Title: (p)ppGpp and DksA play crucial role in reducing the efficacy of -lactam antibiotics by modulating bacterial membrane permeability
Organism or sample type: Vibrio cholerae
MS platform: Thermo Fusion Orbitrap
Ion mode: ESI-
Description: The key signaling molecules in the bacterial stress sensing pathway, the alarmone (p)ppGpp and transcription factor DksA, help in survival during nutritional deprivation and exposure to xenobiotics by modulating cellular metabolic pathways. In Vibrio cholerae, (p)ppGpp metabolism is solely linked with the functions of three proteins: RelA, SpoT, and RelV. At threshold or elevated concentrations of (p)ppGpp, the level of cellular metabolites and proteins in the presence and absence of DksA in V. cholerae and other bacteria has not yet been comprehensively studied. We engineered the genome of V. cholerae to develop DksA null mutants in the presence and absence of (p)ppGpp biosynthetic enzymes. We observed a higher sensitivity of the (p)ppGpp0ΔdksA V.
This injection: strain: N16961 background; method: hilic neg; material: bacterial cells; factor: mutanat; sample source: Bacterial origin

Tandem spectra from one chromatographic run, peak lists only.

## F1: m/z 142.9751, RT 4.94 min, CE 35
strong (>30%): 59.0135

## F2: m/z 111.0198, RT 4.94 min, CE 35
strong (>30%): 111.0194
medium (5-30%): 51.0297 72.3193 72.5412 73.5170 80.7494 88.4520 95.0939

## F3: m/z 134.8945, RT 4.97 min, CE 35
strong (>30%): 99.9255 134.8942
medium (5-30%): 92.0250 107.0498

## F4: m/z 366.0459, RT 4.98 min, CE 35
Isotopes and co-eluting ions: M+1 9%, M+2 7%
strong (>30%): 150.0417 282.0840
medium (5-30%): 133.0153
weak (<5%): 73.9566 108.0200 125.9559 149.8997 258.8506 300.2688

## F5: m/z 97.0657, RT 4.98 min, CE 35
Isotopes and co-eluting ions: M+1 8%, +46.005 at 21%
strong (>30%): 60.9928
medium (5-30%): 55.1499 65.5473 68.3775 71.4229 72.2794 73.4311

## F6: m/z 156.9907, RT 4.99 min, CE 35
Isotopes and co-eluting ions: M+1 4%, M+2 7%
strong (>30%): 59.0135

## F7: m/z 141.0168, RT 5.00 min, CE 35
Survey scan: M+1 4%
strong (>30%): 59.0135
weak (<5%): 97.0653

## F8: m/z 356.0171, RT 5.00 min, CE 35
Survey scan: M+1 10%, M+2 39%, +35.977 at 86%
strong (>30%): 150.0417 282.0840
medium (5-30%): 133.0151
weak (<5%): 57.9485 95.9802 108.0199 134.8942 269.9962

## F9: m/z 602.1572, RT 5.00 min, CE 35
strong (>30%): 150.0417 282.0840 283.0874
medium (5-30%): 151.0448 318.0608 319.0632 320.0578
weak (<5%): 92.9275 94.9246

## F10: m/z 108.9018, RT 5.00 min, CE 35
strong (>30%): 51.0008 55.3482 68.7050 68.9633 69.7171 73.5872 82.6737 89.2701 98.4312 105.5247

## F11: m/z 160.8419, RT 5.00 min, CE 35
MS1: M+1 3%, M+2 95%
strong (>30%): 160.8415
medium (5-30%): 54.9691 59.0134 87.0082

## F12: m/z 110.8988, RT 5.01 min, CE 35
strong (>30%): 52.3725 52.8159 56.2070 77.0066 77.2619 95.3157 108.5052

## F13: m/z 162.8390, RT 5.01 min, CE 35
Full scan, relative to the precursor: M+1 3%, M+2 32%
strong (>30%): 162.8388
medium (5-30%): 50.0267 50.9484 144.0757

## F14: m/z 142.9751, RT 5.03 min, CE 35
strong (>30%): 59.0135

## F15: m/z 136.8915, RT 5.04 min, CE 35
strong (>30%): 99.9251 136.8914
medium (5-30%): 50.9608 59.0132 65.0469 69.0900 93.0342 99.9286

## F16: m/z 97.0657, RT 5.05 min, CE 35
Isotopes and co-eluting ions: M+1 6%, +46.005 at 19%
strong (>30%): 60.0814 60.9926
medium (5-30%): 51.9740 61.9360 94.9981

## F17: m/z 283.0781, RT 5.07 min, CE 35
strong (>30%): 61.9880 150.0417 151.0449
medium (5-30%): 133.0152 134.0183 151.0386
weak (<5%): 107.0357 108.0198 108.9013 126.0303

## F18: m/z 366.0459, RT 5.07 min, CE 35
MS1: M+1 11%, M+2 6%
strong (>30%): 150.0418 282.0841
medium (5-30%): 83.8846 87.1216 108.9013 199.8029 238.0133 256.7380

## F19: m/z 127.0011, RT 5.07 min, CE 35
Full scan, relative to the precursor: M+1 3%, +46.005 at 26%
strong (>30%): 59.0135
medium (5-30%): 52.9652 69.0043 81.9338

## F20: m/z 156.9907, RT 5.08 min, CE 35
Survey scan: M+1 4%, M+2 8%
strong (>30%): 59.0135

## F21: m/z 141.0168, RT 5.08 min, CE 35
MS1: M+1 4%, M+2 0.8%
strong (>30%): 59.0135

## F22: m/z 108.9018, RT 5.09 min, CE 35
strong (>30%): 53.4590 56.1609 56.5169 63.8768 66.9320 71.3408 77.3088 80.0264 92.4504 93.5915

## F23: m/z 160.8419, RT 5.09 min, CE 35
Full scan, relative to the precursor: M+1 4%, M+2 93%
strong (>30%): 160.8417
medium (5-30%): 52.0276 53.0330 59.0134 87.0081 103.0587 115.0859 136.1080

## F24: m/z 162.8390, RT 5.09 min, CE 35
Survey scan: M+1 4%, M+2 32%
strong (>30%): 162.8384
medium (5-30%): 66.7153 78.6355 86.9907 104.0116 119.1826

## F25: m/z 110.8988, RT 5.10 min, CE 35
strong (>30%): 51.0375 52.1598 58.4188 60.5961 75.4027 84.4216 89.1447 96.8057

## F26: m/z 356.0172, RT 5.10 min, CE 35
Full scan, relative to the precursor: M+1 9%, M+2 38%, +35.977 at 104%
strong (>30%): 108.9014 133.0150 150.0419 282.0840
medium (5-30%): 50.9650 110.8985 134.8939 137.9118 181.2086 226.2077

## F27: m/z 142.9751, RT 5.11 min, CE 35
strong (>30%): 59.0135

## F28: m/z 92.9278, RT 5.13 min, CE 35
strong (>30%): 56.2524 57.7093 65.0140 70.6244 73.6027

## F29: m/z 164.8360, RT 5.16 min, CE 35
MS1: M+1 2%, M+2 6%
strong (>30%): 82.9957 121.0289 164.8359
medium (5-30%): 125.1685

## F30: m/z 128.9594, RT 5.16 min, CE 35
strong (>30%): 57.6065 58.7963 64.8993 65.7751 93.1443

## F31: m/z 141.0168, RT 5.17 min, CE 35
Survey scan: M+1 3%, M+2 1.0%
strong (>30%): 59.0135

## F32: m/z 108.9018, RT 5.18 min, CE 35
strong (>30%): 81.0893 84.8905 101.8781 108.9014

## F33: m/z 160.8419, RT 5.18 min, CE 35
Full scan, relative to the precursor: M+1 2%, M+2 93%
strong (>30%): 160.8417
medium (5-30%): 59.0135 60.0167 64.9645 67.0143 71.0028 87.0082 102.0057 128.8575

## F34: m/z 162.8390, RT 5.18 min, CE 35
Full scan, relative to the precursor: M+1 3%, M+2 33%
strong (>30%): 162.8386
medium (5-30%): 56.3210 93.0831 98.3735 112.7382 116.3552 117.4009 139.3720 143.2113 143.2182

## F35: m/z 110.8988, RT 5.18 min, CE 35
strong (>30%): 52.5512 55.2827 55.4812 63.7910 79.6591 83.9446 87.4123

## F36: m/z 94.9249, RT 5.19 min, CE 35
strong (>30%): 52.8656 56.8745 60.4961 61.5119 73.4382 76.0369 82.1277 90.2068

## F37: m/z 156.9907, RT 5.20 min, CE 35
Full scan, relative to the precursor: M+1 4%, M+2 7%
strong (>30%): 59.0135

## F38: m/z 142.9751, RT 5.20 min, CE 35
strong (>30%): 59.0135

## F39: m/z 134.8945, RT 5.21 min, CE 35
strong (>30%): 99.9252 134.8942
medium (5-30%): 59.0134 81.0507 92.0248 107.0359 114.8560 117.0049

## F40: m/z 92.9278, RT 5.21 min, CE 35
strong (>30%): 65.0139 67.0877
medium (5-30%): 83.8475

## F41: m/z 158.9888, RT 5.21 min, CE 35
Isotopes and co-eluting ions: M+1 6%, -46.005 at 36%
strong (>30%): 59.0135
weak (<5%): 60.0168 61.0177

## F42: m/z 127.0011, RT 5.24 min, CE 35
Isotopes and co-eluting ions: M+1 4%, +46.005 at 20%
strong (>30%): 59.0135
medium (5-30%): 51.0256 54.9170 98.0634

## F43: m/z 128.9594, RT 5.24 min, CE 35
strong (>30%): 55.4894 58.8028 59.0134 64.9014 72.4535 119.4134 123.6638

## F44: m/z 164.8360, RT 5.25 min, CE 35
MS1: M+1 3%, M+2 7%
strong (>30%): 75.0083 164.8357
medium (5-30%): 121.0290 144.9956

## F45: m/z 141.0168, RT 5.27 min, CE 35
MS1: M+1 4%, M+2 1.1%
strong (>30%): 59.0135

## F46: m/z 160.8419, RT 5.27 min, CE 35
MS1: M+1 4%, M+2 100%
strong (>30%): 160.8416
medium (5-30%): 59.0134 87.0082 154.1820

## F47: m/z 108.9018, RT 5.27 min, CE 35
strong (>30%): 66.1228 73.4118 75.2745 90.3477 97.0439 101.4727 105.0614

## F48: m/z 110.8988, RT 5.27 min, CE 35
strong (>30%): 71.5679 98.5798 101.4036

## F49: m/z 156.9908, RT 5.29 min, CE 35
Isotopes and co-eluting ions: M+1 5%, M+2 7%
strong (>30%): 59.0135

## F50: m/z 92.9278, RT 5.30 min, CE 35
strong (>30%): 50.7747 54.9042 59.0134 65.0140 70.5134 83.2599 88.4823

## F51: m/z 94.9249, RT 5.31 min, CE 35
strong (>30%): 57.7624 59.9751 69.0131 72.1055 81.6451

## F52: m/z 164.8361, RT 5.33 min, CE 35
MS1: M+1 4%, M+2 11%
strong (>30%): 121.0288 164.8357
medium (5-30%): 75.0085 83.0888 157.8369

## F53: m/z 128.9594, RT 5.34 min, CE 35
strong (>30%): 52.3024 61.6697 65.9122 98.1889 115.0472 121.3240

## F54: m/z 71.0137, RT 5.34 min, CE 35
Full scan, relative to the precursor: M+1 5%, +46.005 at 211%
strong (>30%): 69.0274 71.0133

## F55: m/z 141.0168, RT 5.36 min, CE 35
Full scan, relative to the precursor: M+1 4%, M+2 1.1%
strong (>30%): 59.0135

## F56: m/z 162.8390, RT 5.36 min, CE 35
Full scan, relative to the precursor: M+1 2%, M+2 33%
strong (>30%): 162.8387
medium (5-30%): 54.9972 61.9881 64.9443 114.8890 116.9891

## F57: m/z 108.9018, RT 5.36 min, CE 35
strong (>30%): 51.9210 57.9182 59.3029 64.3446 64.8800 84.3499 87.8493 92.2992

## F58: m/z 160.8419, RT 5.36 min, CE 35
strong (>30%): 160.8416
medium (5-30%): 59.0134 71.0133 87.0084

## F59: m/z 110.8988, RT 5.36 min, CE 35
strong (>30%): 52.2606 53.1733 63.3426 64.9234 69.0018 80.7695 91.8229 96.4987

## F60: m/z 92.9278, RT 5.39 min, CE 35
strong (>30%): 55.9829 57.4957 59.0134 65.0140 65.4696 66.4292 74.4435 77.8547

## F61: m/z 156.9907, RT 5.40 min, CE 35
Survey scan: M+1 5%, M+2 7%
strong (>30%): 59.0135

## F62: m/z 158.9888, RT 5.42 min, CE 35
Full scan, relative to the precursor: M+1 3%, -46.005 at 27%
strong (>30%): 59.0135
medium (5-30%): 61.0176
weak (<5%): 60.0168 88.0399

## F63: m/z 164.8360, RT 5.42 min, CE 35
strong (>30%): 121.0291 164.8357
medium (5-30%): 90.0190 93.9664 117.0566 144.9073

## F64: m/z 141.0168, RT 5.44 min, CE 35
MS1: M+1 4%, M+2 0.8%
strong (>30%): 59.0135

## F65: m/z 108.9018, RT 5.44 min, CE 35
strong (>30%): 60.6301 61.8207 69.1652 71.0020 71.8475 77.6349 85.3403 88.3251 91.9706 106.3105

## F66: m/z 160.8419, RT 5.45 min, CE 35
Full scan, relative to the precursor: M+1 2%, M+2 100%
strong (>30%): 59.0134 71.0133 160.8417
medium (5-30%): 60.0168 62.0534 85.0289 87.0083 126.1656

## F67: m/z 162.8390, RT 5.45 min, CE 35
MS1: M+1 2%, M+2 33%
strong (>30%): 162.8387
medium (5-30%): 56.6378 58.6341 59.2129 68.8698 79.2918 88.9613 104.5994 119.1727 146.2210

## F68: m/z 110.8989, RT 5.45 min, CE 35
strong (>30%): 52.6166 53.9221 63.7558 75.6062 105.0880

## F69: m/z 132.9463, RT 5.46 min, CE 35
strong (>30%): 59.0134
medium (5-30%): 51.0164 71.0728 123.0164 124.9394

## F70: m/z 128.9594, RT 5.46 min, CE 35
strong (>30%): 50.4627 55.7223 57.1132 61.0893 69.6785

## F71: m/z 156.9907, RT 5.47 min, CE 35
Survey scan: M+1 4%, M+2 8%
strong (>30%): 59.0135

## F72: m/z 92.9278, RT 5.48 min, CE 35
strong (>30%): 51.0052 59.0134 64.0568 65.0141 81.9411

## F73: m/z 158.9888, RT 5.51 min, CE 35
strong (>30%): 59.0135
weak (<5%): 61.0176 88.0399

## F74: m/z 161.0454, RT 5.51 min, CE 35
strong (>30%): 59.0135 71.0133 71.6670 85.0292
medium (5-30%): 53.1082 55.5692 69.1804 69.4091 87.0083 128.2079

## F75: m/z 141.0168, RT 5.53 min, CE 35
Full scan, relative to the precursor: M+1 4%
strong (>30%): 59.0135

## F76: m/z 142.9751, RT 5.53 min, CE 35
strong (>30%): 59.0135

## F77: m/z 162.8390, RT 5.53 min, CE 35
strong (>30%): 162.8387
medium (5-30%): 52.9589 53.0176 75.9559

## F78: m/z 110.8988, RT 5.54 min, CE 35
strong (>30%): 55.6789 59.8753

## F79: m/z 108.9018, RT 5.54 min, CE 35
strong (>30%): 55.3404 55.7894 56.9207 57.1422 57.1822 70.6275 85.8366 93.9932 100.3514 104.1492

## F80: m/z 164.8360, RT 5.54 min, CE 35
strong (>30%): 75.0082 78.9583 121.0289 142.0001 164.8357
medium (5-30%): 50.9322 107.9027

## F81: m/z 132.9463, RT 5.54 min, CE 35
strong (>30%): 59.0135
medium (5-30%): 71.0133 124.1123

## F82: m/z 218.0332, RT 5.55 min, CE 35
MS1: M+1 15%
strong (>30%): 59.0133 68.3865 76.1185 95.4178 97.8941 100.2119 128.7443 142.9408 144.4715 173.5428

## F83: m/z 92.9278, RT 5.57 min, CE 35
strong (>30%): 54.1490 54.5197 55.3609 56.7165 59.0134 65.0141 83.1092 83.6653 88.2046

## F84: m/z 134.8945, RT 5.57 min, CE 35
strong (>30%): 59.0134 92.0249 134.8940
medium (5-30%): 51.0235 69.0659 75.0891 79.9315 87.0378 104.8612

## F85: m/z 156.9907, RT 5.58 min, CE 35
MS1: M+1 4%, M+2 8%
strong (>30%): 59.0135

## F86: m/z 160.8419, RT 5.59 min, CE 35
strong (>30%): 59.0134 71.0133 160.8416
medium (5-30%): 85.0291 90.0135 92.9092 104.9758 110.8449

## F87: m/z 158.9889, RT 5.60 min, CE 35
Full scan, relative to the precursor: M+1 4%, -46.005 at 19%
strong (>30%): 59.0135
medium (5-30%): 61.0176
weak (<5%): 60.0167

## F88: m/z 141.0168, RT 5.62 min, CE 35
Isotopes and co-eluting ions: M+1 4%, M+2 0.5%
strong (>30%): 59.0135

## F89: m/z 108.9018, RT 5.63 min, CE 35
strong (>30%): 58.8699 59.1487 74.3195 87.0466 87.7190 100.3778 101.0191 101.5698 106.4271 107.3157

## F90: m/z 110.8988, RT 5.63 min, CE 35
strong (>30%): 65.3289 66.7191 70.9852 73.6094 83.6165 89.3785 93.0787 103.4000

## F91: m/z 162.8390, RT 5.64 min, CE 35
strong (>30%): 54.7205 55.4516 56.8365 67.6335 86.7201 132.6595 133.0463 141.8493 153.5364 162.8382

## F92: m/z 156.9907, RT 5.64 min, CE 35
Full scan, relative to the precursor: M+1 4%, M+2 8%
strong (>30%): 59.0135

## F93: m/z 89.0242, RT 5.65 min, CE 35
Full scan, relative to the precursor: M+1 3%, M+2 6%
strong (>30%): 89.0239
medium (5-30%): 52.5767 53.0897 55.5523 64.0164 66.7861 68.1778

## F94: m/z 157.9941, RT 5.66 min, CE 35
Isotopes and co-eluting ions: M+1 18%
strong (>30%): 59.0135
medium (5-30%): 60.0169

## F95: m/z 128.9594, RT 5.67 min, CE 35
strong (>30%): 60.2772 71.7505 72.2036

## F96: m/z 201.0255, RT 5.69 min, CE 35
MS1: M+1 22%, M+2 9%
strong (>30%): 59.0135
medium (5-30%): 62.9379 83.8653 126.0593 131.8805

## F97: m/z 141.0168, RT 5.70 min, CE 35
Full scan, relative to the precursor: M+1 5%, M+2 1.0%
strong (>30%): 59.0135

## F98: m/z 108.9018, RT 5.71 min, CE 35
strong (>30%): 50.9376 68.0803 80.0579 81.0409 91.8962 93.8990

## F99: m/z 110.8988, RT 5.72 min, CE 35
strong (>30%): 56.4202 60.2772 69.2147 69.7727 78.9587 80.6237 100.7145

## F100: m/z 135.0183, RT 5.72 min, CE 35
strong (>30%): 59.0134 59.9291 71.0134 73.0178 82.1142 92.0249 99.9252 115.0030 117.0071
